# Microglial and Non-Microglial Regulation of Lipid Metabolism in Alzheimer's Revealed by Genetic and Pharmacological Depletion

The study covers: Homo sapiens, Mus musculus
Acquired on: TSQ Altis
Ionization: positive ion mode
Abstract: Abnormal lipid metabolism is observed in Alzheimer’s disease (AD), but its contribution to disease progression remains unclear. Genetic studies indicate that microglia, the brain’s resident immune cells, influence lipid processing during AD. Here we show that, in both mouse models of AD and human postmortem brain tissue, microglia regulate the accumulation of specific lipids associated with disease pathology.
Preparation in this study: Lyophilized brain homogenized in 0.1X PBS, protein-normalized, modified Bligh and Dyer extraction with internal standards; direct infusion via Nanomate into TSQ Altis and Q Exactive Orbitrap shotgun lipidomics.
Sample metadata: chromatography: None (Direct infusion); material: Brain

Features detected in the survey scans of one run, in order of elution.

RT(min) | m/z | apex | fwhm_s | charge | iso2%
0.69 | 926.6 | 3.6e5 | 266 | - | -
0.69 | 542.8 | 3.5e5 | 10 | - | -
0.69 | 885.3 | 3.1e5 | 5 | - | -
0.69 | 610.4 | 2.8e5 | 5 | - | -
0.69 | 688.0 | 3.7e5 | 5 | - | -
0.69 | 918.7 | 3.7e5 | 261 | - | -
0.69 | 971.2 | 3.4e5 | 11 | - | -
0.69 | 909.9 | 3.2e5 | 5 | - | -
0.69 | 960.7 | 3.1e5 | 8 | - | -
0.70 | 900.0 | 3.7e5 | 8 | - | -
0.70 | 591.8 | 3.6e5 | 6 | - | -
0.70 | 994.7 | 3.6e5 | 6 | - | -
0.70 | 610.0 | 3.1e5 | 6 | - | -
0.70 | 926.0 | 3.0e5 | 8 | - | -
0.70 | 979.5 | 2.9e5 | 16 | - | -
0.70 | 515.6 | 2.8e5 | 5 | - | -
0.70 | 891.9 | 2.8e5 | 3 | - | -
0.70 | 528.6 | 2.5e5 | 4 | - | -
0.71 | 925.4 | 3.7e5 | 30 | - | -
0.71 | 991.6 | 3.5e5 | 8 | - | -
0.71 | 586.8 | 3.3e5 | 3 | - | -
0.71 | 939.2 | 3.2e5 | 4 | - | -
0.71 | 584.5 | 3.1e5 | 8 | - | -
0.72 | 624.4 | 3.7e5 | 9 | - | -
0.72 | 659.9 | 3.4e5 | 10 | - | -
0.72 | 726.1 | 3.3e5 | 11 | - | -
0.72 | 535.6 | 3.1e5 | 5 | - | -
0.72 | 504.1 | 2.8e5 | 9 | - | -
0.73 | 916.3 | 3.6e5 | 5 | - | -
0.73 | 610.9 | 3.5e5 | 262 | - | -
0.73 | 937.1 | 3.4e5 | 10 | - | -
0.73 | 744.0 | 3.4e5 | 4 | - | -
0.73 | 821.1 | 3.3e5 | 7 | - | -
0.73 | 886.5 | 3.2e5 | 5 | - | -
0.73 | 521.8 | 3.2e5 | 15 | - | -
0.73 | 914.0 | 3.2e5 | 4 | - | -
0.73 | 970.3 | 3.1e5 | 14 | - | -
0.73 | 716.2 | 3.1e5 | 3 | - | -
0.73 | 986.3 | 2.9e5 | 4 | - | -
0.74 | 994.2 | 3.4e5 | 7 | 1 | -
0.74 | 973.7 | 3.3e5 | 21 | - | -
0.74 | 932.3 | 3.2e5 | 7 | - | -
0.74 | 950.4 | 3.1e5 | 15 | - | -
0.74 | 901.0 | 3.1e5 | 8 | - | -
0.74 | 976.5 | 3.0e5 | 18 | - | -
0.74 | 854.0 | 2.9e5 | 3 | - | -
0.75 | 537.9 | 3.6e5 | 3 | - | -
0.75 | 982.0 | 3.5e5 | 8 | - | -
0.75 | 558.3 | 3.3e5 | 6 | - | -
0.75 | 998.5 | 3.2e5 | 5 | - | -
0.75 | 708.1 | 3.2e5 | 5 | - | -
0.75 | 968.1 | 3.0e5 | 12 | - | -
0.75 | 546.7 | 2.5e5 | 6 | - | -
0.76 | 600.2 | 3.6e5 | 13 | - | -
0.76 | 881.5 | 3.5e5 | 10 | - | -
0.76 | 602.6 | 3.5e5 | 10 | - | -
0.76 | 615.8 | 3.4e5 | 261 | - | -
0.76 | 925.9 | 3.3e5 | 4 | - | -
0.76 | 978.7 | 3.1e5 | 10 | - | -
0.77 | 611.9 | 3.5e5 | 14 | - | -
0.77 | 918.3 | 3.3e5 | 15 | - | -
0.78 | 515.0 | 3.7e5 | 27 | - | -
0.78 | 556.3 | 3.6e5 | 13 | - | -
0.78 | 559.2 | 3.6e5 | 29 | - | -
0.78 | 868.7 | 3.5e5 | 11 | - | -
0.78 | 713.6 | 3.5e5 | 5 | - | -
0.78 | 554.2 | 3.2e5 | 6 | - | -
0.78 | 965.3 | 3.1e5 | 24 | - | -
0.78 | 922.8 | 3.0e5 | 9 | - | -
0.79 | 555.3 | 3.7e5 | 5 | - | -
0.79 | 626.1 | 3.6e5 | 13 | - | -
0.79 | 967.3 | 3.5e5 | 12 | - | -
0.79 | 990.3 | 3.4e5 | 6 | - | -
0.79 | 825.8 | 3.3e5 | 14 | - | -
0.79 | 954.2 | 3.3e5 | 6 | - | -
0.79 | 714.9 | 3.2e5 | 13 | - | -
0.79 | 584.9 | 3.2e5 | 7 | - | -
0.79 | 989.3 | 3.2e5 | 12 | - | -
0.79 | 915.7 | 3.0e5 | 12 | - | -
0.79 | 563.6 | 2.7e5 | 3 | - | -
0.79 | 561.5 | 3.7e5 | 5 | - | -
0.79 | 919.6 | 3.5e5 | 255 | 1 | -
0.79 | 687.7 | 3.5e5 | 3 | - | -
0.79 | 954.6 | 3.4e5 | 17 | - | -
0.79 | 923.7 | 3.3e5 | 24 | - | -
0.79 | 690.4 | 3.3e5 | 13 | - | -
0.79 | 534.4 | 3.1e5 | 9 | - | -
0.80 | 859.5 | 3.7e5 | 272 | - | -
0.80 | 716.2 | 3.6e5 | 4 | - | -
0.80 | 635.9 | 3.6e5 | 6 | - | -
0.80 | 951.2 | 3.3e5 | 8 | - | -
0.80 | 706.9 | 3.2e5 | 11 | - | -
0.80 | 983.2 | 3.2e5 | 7 | - | -
0.80 | 979.9 | 3.2e5 | 3 | - | -
0.80 | 528.4 | 2.9e5 | 3 | - | -
0.81 | 666.5 | 3.7e5 | 11 | - | -
0.81 | 543.2 | 3.7e5 | 17 | - | -
0.81 | 949.3 | 2.4e5 | 3 | - | -
0.81 | 968.9 | 2.3e5 | 3 | - | -
0.82 | 998.8 | 3.6e5 | 257 | - | -
0.82 | 538.8 | 3.5e5 | 3 | - | -
0.82 | 649.2 | 3.3e5 | 5 | - | -
0.82 | 686.0 | 3.2e5 | 7 | - | -
0.82 | 714.0 | 3.1e5 | 6 | - | -
0.82 | 997.6 | 2.9e5 | 7 | - | -
0.82 | 541.7 | 2.5e5 | 4 | - | -
0.83 | 717.0 | 3.5e5 | 23 | - | -
0.83 | 615.2 | 3.4e5 | 5 | - | -
0.83 | 667.4 | 3.3e5 | 5 | - | -
0.84 | 509.5 | 3.7e5 | 5 | - | -
0.84 | 506.0 | 3.5e5 | 55 | - | -
0.84 | 640.2 | 3.3e5 | 14 | - | -
0.84 | 888.1 | 3.3e5 | 10 | - | -
0.84 | 876.7 | 3.6e5 | 8 | - | -
0.84 | 620.8 | 3.5e5 | 7 | - | -
0.84 | 865.7 | 3.5e5 | 4 | - | -
0.84 | 886.5 | 3.4e5 | 5 | - | -
0.84 | 955.7 | 3.4e5 | 269 | - | -
0.84 | 924.6 | 3.3e5 | 269 | - | -
0.84 | 542.2 | 3.2e5 | 4 | - | -
0.84 | 628.5 | 3.1e5 | 5 | - | -
0.84 | 912.9 | 3.1e5 | 11 | - | -
0.85 | 587.8 | 3.7e5 | 25 | - | -
0.85 | 687.5 | 3.4e5 | 4 | - | -
0.85 | 676.7 | 3.2e5 | 5 | - | -
0.85 | 645.9 | 3.2e5 | 7 | - | -
0.85 | 610.5 | 2.3e5 | 4 | - | -
0.86 | 557.0 | 3.7e5 | 12 | - | -
0.86 | 964.8 | 3.6e5 | 10 | - | -
0.86 | 978.3 | 3.5e5 | 5 | - | -
0.86 | 867.7 | 3.3e5 | 5 | - | -
0.86 | 673.5 | 3.2e5 | 6 | - | -
0.86 | 873.8 | 3.1e5 | 10 | - | -
0.86 | 536.6 | 3.0e5 | 4 | - | -
0.87 | 698.0 | 3.7e5 | 257 | - | -
0.87 | 659.9 | 3.3e5 | 6 | - | -
0.87 | 514.1 | 3.2e5 | 14 | - | -
0.87 | 894.0 | 2.9e5 | 4 | - | -
0.88 | 597.9 | 3.7e5 | 6 | - | -
0.88 | 881.1 | 3.7e5 | 8 | 1 | -
0.88 | 911.2 | 3.4e5 | 14 | - | -
0.88 | 885.1 | 3.3e5 | 7 | - | -
0.88 | 872.2 | 3.3e5 | 5 | - | -
0.89 | 649.5 | 3.7e5 | 251 | - | -
0.89 | 875.4 | 3.7e5 | 6 | - | -
0.89 | 505.2 | 3.6e5 | 15 | - | -
0.89 | 602.0 | 3.6e5 | 5 | - | -
0.89 | 982.7 | 3.3e5 | 260 | - | -
0.89 | 541.7 | 3.2e5 | 5 | - | -
0.89 | 979.9 | 3.2e5 | 8 | - | -
0.89 | 622.4 | 3.2e5 | 264 | - | -
0.89 | 564.5 | 3.2e5 | 4 | - | -
0.90 | 623.4 | 3.5e5 | 16 | - | -
0.90 | 557.5 | 3.4e5 | 11 | - | -
0.90 | 887.3 | 3.3e5 | 16 | - | -
0.90 | 997.5 | 3.3e5 | 250 | - | -
0.90 | 992.0 | 3.0e5 | 6 | - | -
0.90 | 956.0 | 3.0e5 | 3 | - | -
0.90 | 829.2 | 3.0e5 | 4 | - | -
0.90 | 908.6 | 3.7e5 | 254 | - | -
0.90 | 624.2 | 3.7e5 | 256 | - | -
0.90 | 673.1 | 3.6e5 | 5 | - | -
0.90 | 960.9 | 3.6e5 | 14 | - | -
0.90 | 507.4 | 3.6e5 | 15 | - | -
0.90 | 916.1 | 3.5e5 | 8 | - | -
0.90 | 952.0 | 3.3e5 | 4 | - | -
0.90 | 684.1 | 3.1e5 | 3 | - | -
0.90 | 965.6 | 3.0e5 | 6 | - | -
0.90 | 665.6 | 3.0e5 | 4 | - | -
0.91 | 675.8 | 3.7e5 | 249 | - | -
0.91 | 616.5 | 3.6e5 | 19 | - | -
0.91 | 672.5 | 3.6e5 | 7 | - | -
0.91 | 994.5 | 3.5e5 | 10 | 1 | -
0.91 | 519.3 | 3.4e5 | 4 | - | -
0.91 | 958.4 | 3.4e5 | 6 | - | -
0.91 | 584.2 | 3.4e5 | 16 | - | -
0.91 | 924.1 | 3.4e5 | 6 | - | -
0.91 | 956.7 | 3.3e5 | 7 | - | -
0.91 | 667.5 | 3.2e5 | 4 | - | -
0.91 | 943.0 | 2.9e5 | 7 | - | -
0.91 | 518.5 | 2.4e5 | 5 | - | -
0.91 | 571.7 | 1.9e5 | 4 | - | -
0.92 | 855.1 | 3.7e5 | 7 | - | -
0.92 | 866.2 | 3.4e5 | 4 | - | -
0.92 | 542.6 | 3.1e5 | 4 | - | -
0.92 | 588.6 | 2.9e5 | 6 | - | -
0.93 | 998.3 | 3.5e5 | 255 | - | -
0.93 | 875.9 | 3.5e5 | 248 | - | -
0.93 | 939.8 | 3.3e5 | 247 | - | -
0.93 | 567.2 | 3.3e5 | 14 | - | -
0.93 | 592.6 | 3.3e5 | 4 | - | -
0.93 | 688.8 | 3.2e5 | 255 | - | -
0.93 | 890.9 | 3.2e5 | 7 | - | -
0.93 | 978.5 | 2.9e5 | 4 | - | -
0.93 | 986.9 | 2.9e5 | 4 | - | -
0.93 | 953.8 | 2.6e5 | 3 | - | -
0.93 | 504.0 | 2.5e5 | 7 | - | -
0.94 | 988.2 | 3.4e5 | 253 | - | -
0.94 | 910.1 | 3.3e5 | 5 | - | -
0.94 | 619.8 | 3.3e5 | 254 | - | -
0.94 | 915.7 | 3.2e5 | 4 | - | -
0.94 | 975.6 | 3.1e5 | 258 | - | -
0.94 | 559.7 | 2.9e5 | 10 | - | -
0.94 | 873.1 | 2.8e5 | 249 | - | -
0.94 | 880.1 | 2.7e5 | 245 | - | -
0.94 | 964.4 | 2.6e5 | 258 | - | -
0.95 | 895.1 | 3.6e5 | 4 | - | -
0.95 | 665.1 | 3.5e5 | 249 | - | -
0.95 | 989.7 | 3.5e5 | 252 | 1 | -
0.95 | 580.7 | 3.4e5 | 5 | - | -
0.95 | 528.5 | 3.4e5 | 3 | - | -
0.95 | 626.7 | 3.3e5 | 255 | - | -
0.95 | 921.5 | 3.3e5 | 247 | - | -
0.95 | 917.7 | 3.2e5 | 6 | - | -
0.95 | 534.3 | 3.1e5 | 8 | - | -
0.95 | 612.0 | 2.7e5 | 5 | - | -
0.95 | 580.0 | 3.7e5 | 26 | - | -
0.95 | 889.3 | 3.6e5 | 19 | - | -
0.95 | 525.9 | 3.6e5 | 6 | - | -
0.95 | 969.4 | 3.4e5 | 250 | - | -
0.95 | 549.5 | 3.3e5 | 4 | - | -
0.95 | 604.0 | 3.3e5 | 250 | - | -
0.95 | 950.9 | 3.0e5 | 6 | - | -
0.95 | 585.8 | 3.0e5 | 7 | - | -
0.95 | 664.4 | 2.8e5 | 267 | - | -
0.95 | 971.9 | 2.7e5 | 248 | - | -
0.95 | 686.0 | 2.7e5 | 247 | - | -
0.95 | 941.3 | 2.6e5 | 246 | - | -
0.96 | 538.8 | 3.7e5 | 4 | - | -
0.96 | 914.4 | 3.7e5 | 253 | - | -
0.96 | 865.7 | 3.6e5 | 5 | - | -
0.96 | 672.2 | 3.4e5 | 247 | - | -
0.96 | 630.1 | 3.4e5 | 249 | - | -
0.96 | 903.0 | 3.4e5 | 248 | - | -
0.96 | 904.1 | 3.3e5 | 246 | - | -
0.96 | 588.1 | 3.2e5 | 5 | - | -
0.96 | 983.5 | 3.1e5 | 259 | - | -
0.96 | 886.0 | 2.9e5 | 4 | - | -
0.96 | 716.7 | 2.9e5 | 247 | - | -
0.97 | 646.6 | 3.7e5 | 265 | - | -
0.97 | 641.4 | 3.5e5 | 263 | - | -
0.97 | 935.6 | 3.3e5 | 267 | - | -
0.97 | 713.0 | 3.3e5 | 246 | - | -
0.97 | 832.0 | 3.2e5 | 5 | - | -
0.97 | 536.7 | 3.2e5 | 5 | - | -
0.97 | 519.2 | 3.2e5 | 3 | - | -
0.97 | 985.7 | 3.0e5 | 6 | 1 | -
0.97 | 602.5 | 3.0e5 | 250 | - | -
0.97 | 614.0 | 2.3e5 | 243 | - | -
0.97 | 924.9 | 1.9e5 | 253 | - | -
0.98 | 634.1 | 3.5e5 | 251 | - | -
0.98 | 961.6 | 3.5e5 | 257 | - | -
0.98 | 992.7 | 3.5e5 | 261 | - | -
0.98 | 715.5 | 3.4e5 | 247 | - | -
0.98 | 699.6 | 3.4e5 | 250 | - | -
0.98 | 719.1 | 3.4e5 | 247 | - | -
0.98 | 963.3 | 3.3e5 | 247 | - | -
0.98 | 920.3 | 3.3e5 | 252 | - | -
0.98 | 991.6 | 3.2e5 | 246 | - | -
0.98 | 541.1 | 3.2e5 | 3 | - | -
0.98 | 972.6 | 3.2e5 | 249 | 1 | -
0.98 | 853.8 | 2.9e5 | 248 | - | -
0.98 | 672.8 | 2.8e5 | 245 | - | -
0.98 | 603.7 | 2.8e5 | 247 | - | -
0.98 | 964.6 | 2.7e5 | 269 | - | -
0.98 | 949.7 | 2.6e5 | 3 | - | -
0.99 | 600.0 | 3.7e5 | 5 | - | -
0.99 | 522.2 | 3.6e5 | 7 | - | -
0.99 | 648.0 | 3.5e5 | 4 | - | -
0.99 | 670.8 | 3.4e5 | 243 | - | -
0.99 | 536.0 | 3.4e5 | 16 | - | -
0.99 | 897.1 | 3.4e5 | 3 | - | -
0.99 | 628.5 | 3.3e5 | 254 | - | -
0.99 | 843.8 | 3.1e5 | 246 | - | -
0.99 | 728.9 | 3.1e5 | 246 | - | -
0.99 | 858.9 | 2.9e5 | 250 | - | -
0.99 | 956.8 | 2.8e5 | 250 | - | -
0.99 | 921.9 | 2.8e5 | 249 | - | -
0.99 | 919.1 | 2.7e5 | 245 | - | -
0.99 | 996.9 | 2.7e5 | 248 | - | -
1.00 | 906.7 | 3.6e5 | 243 | - | -
1.00 | 659.2 | 3.3e5 | 4 | - | -
1.00 | 976.5 | 3.3e5 | 6 | - | -
1.00 | 668.6 | 3.2e5 | 250 | - | -
1.00 | 959.6 | 2.8e5 | 245 | - | -
1.00 | 956.4 | 2.7e5 | 255 | - | -
1.00 | 666.3 | 2.6e5 | 244 | - | -
1.00 | 932.7 | 3.6e5 | 249 | - | -
1.00 | 979.4 | 3.5e5 | 260 | - | -
1.00 | 745.1 | 3.4e5 | 246 | - | -
1.00 | 690.4 | 3.4e5 | 259 | - | -
1.00 | 926.8 | 3.3e5 | 248 | - | -
1.00 | 960.5 | 3.1e5 | 272 | - | -
5.02 | 876.7 | 2.6e5 | 244 | - | -
5.02 | 726.9 | 2.2e5 | 255 | - | -
5.03 | 710.3 | 3.0e5 | 5 | - | -
5.03 | 729.4 | 2.6e5 | 243 | - | -
5.03 | 957.3 | 2.1e5 | 250 | - | -
5.03 | 981.3 | 2.1e5 | 250 | - | -
5.03 | 950.0 | 1.8e5 | 250 | - | -
5.04 | 732.2 | 3.3e5 | 256 | - | -
5.04 | 706.2 | 2.5e5 | 6 | - | -
5.06 | 868.7 | 3.2e5 | 249 | - | -
5.06 | 934.0 | 2.1e5 | 5 | - | -
5.06 | 913.1 | 1.7e5 | 5 | - | -
5.07 | 603.5 | 2.5e5 | 254 | - | -
5.07 | 662.7 | 2.1e5 | 7 | - | -
5.08 | 829.9 | 3.5e5 | 8 | - | -
5.08 | 687.9 | 3.2e5 | 8 | - | -
5.08 | 837.3 | 2.6e5 | 14 | - | -
5.08 | 600.8 | 1.7e5 | 6 | - | -
5.08 | 983.2 | 1.5e5 | 5 | - | -
5.08 | 920.8 | 1.4e5 | 6 | - | -
5.10 | 729.7 | 3.4e5 | 3 | - | -
5.10 | 698.0 | 2.3e5 | 11 | - | -
5.10 | 836.9 | 2.3e5 | 9 | - | -
5.10 | 959.9 | 2.0e5 | 8 | - | -
5.11 | 879.7 | 2.3e5 | 8 | - | -
5.11 | 690.1 | 2.0e5 | 12 | - | -
5.12 | 920.2 | 2.8e5 | 4 | - | -
5.12 | 964.2 | 2.0e5 | 12 | 1 | -
5.12 | 994.9 | 1.9e5 | 10 | - | -
5.12 | 870.9 | 1.3e5 | 10 | - | -
5.14 | 749.2 | 3.0e5 | 7 | - | -
5.14 | 971.1 | 1.8e5 | 11 | - | -
5.15 | 684.9 | 3.6e5 | 255 | - | -
5.15 | 657.8 | 2.9e5 | 22 | - | -
5.15 | 904.3 | 2.4e5 | 13 | - | -
5.15 | 914.4 | 2.4e5 | 7 | - | -
5.15 | 894.2 | 2.3e5 | 7 | - | -
5.15 | 872.0 | 2.1e5 | 9 | - | -
5.15 | 719.5 | 2.1e5 | 26 | - | -
5.15 | 979.0 | 1.8e5 | 7 | - | -
5.16 | 649.4 | 3.0e5 | 34 | - | -
5.16 | 663.1 | 2.5e5 | 30 | - | -
5.16 | 886.3 | 2.4e5 | 8 | - | -
5.16 | 715.2 | 2.3e5 | 27 | - | -
5.16 | 943.9 | 2.3e5 | 7 | - | -
5.16 | 890.8 | 1.2e5 | 7 | - | -
5.18 | 730.7 | 3.1e5 | 6 | - | -
5.18 | 717.2 | 2.6e5 | 27 | - | -
5.18 | 868.0 | 1.9e5 | 8 | - | -
5.18 | 716.2 | 1.8e5 | 10 | - | -
5.19 | 688.5 | 3.7e5 | 26 | 1 | -
5.19 | 640.7 | 2.9e5 | 15 | - | -
5.19 | 653.0 | 2.3e5 | 9 | - | -
5.19 | 666.6 | 2.0e5 | 4 | - | -
5.20 | 673.0 | 1.7e5 | 10 | - | -
5.20 | 898.9 | 1.4e5 | 13 | - | -
5.22 | 939.9 | 1.7e5 | 7 | - | -
5.22 | 868.9 | 1.6e5 | 4 | - | -
5.22 | 901.1 | 1.4e5 | 12 | - | -
5.23 | 623.7 | 1.9e5 | 12 | - | -
5.24 | 972.7 | 2.6e5 | 10 | 1 | -
5.24 | 627.7 | 2.4e5 | 10 | - | -
5.24 | 617.8 | 2.2e5 | 21 | - | -
5.24 | 688.1 | 2.2e5 | 7 | - | -
5.24 | 982.2 | 2.1e5 | 25 | - | -
5.24 | 891.9 | 1.6e5 | 6 | - | -
5.26 | 917.6 | 2.4e5 | 30 | - | -
5.26 | 614.0 | 1.4e5 | 8 | - | -
5.27 | 909.2 | 2.2e5 | 12 | - | -
5.27 | 660.1 | 2.2e5 | 10 | - | -
5.27 | 620.1 | 2.0e5 | 10 | - | -
5.27 | 949.3 | 1.7e5 | 9 | - | -
5.27 | 992.9 | 1.7e5 | 14 | - | -
5.27 | 919.0 | 1.6e5 | 4 | - | -
5.28 | 601.6 | 3.2e5 | 9 | - | -
5.28 | 642.1 | 2.4e5 | 10 | - | -
5.28 | 922.7 | 2.2e5 | 10 | - | -
5.28 | 907.9 | 2.0e5 | 15 | - | -
5.28 | 727.9 | 2.0e5 | 18 | - | -
5.30 | 845.8 | 2.6e5 | 10 | - | -
5.30 | 952.2 | 2.2e5 | 8 | - | -
5.31 | 914.6 | 2.9e5 | 35 | - | -
5.31 | 996.1 | 2.6e5 | 12 | - | -
5.31 | 975.1 | 2.1e5 | 17 | - | -
5.32 | 918.5 | 3.0e5 | 280 | - | -
5.32 | 613.5 | 2.4e5 | 8 | - | -
5.32 | 609.8 | 2.3e5 | 21 | - | -
5.32 | 665.2 | 2.1e5 | 34 | - | -
5.32 | 733.0 | 2.1e5 | 16 | - | -
5.32 | 980.0 | 1.9e5 | 16 | - | -
5.32 | 984.0 | 1.8e5 | 6 | - | -
5.34 | 708.7 | 3.7e5 | 9 | - | -
5.34 | 877.7 | 3.5e5 | 5 | - | -
5.34 | 699.8 | 3.0e5 | 11 | - | -
5.34 | 878.2 | 2.8e5 | 9 | - | -
5.34 | 638.9 | 2.7e5 | 9 | - | -
5.34 | 705.0 | 2.3e5 | 13 | - | -
5.34 | 648.1 | 2.3e5 | 5 | - | -
5.34 | 963.7 | 2.1e5 | 5 | - | -
5.35 | 733.7 | 3.0e5 | 9 | - | -
5.35 | 978.5 | 2.8e5 | 19 | - | -
5.35 | 889.9 | 2.6e5 | 6 | 1 | -
5.35 | 928.9 | 2.3e5 | 20 | - | -
5.35 | 945.0 | 1.7e5 | 6 | - | -
5.35 | 906.0 | 1.6e5 | 5 | - | -
5.36 | 903.0 | 2.6e5 | 14 | - | -
5.36 | 659.4 | 2.2e5 | 5 | - | -
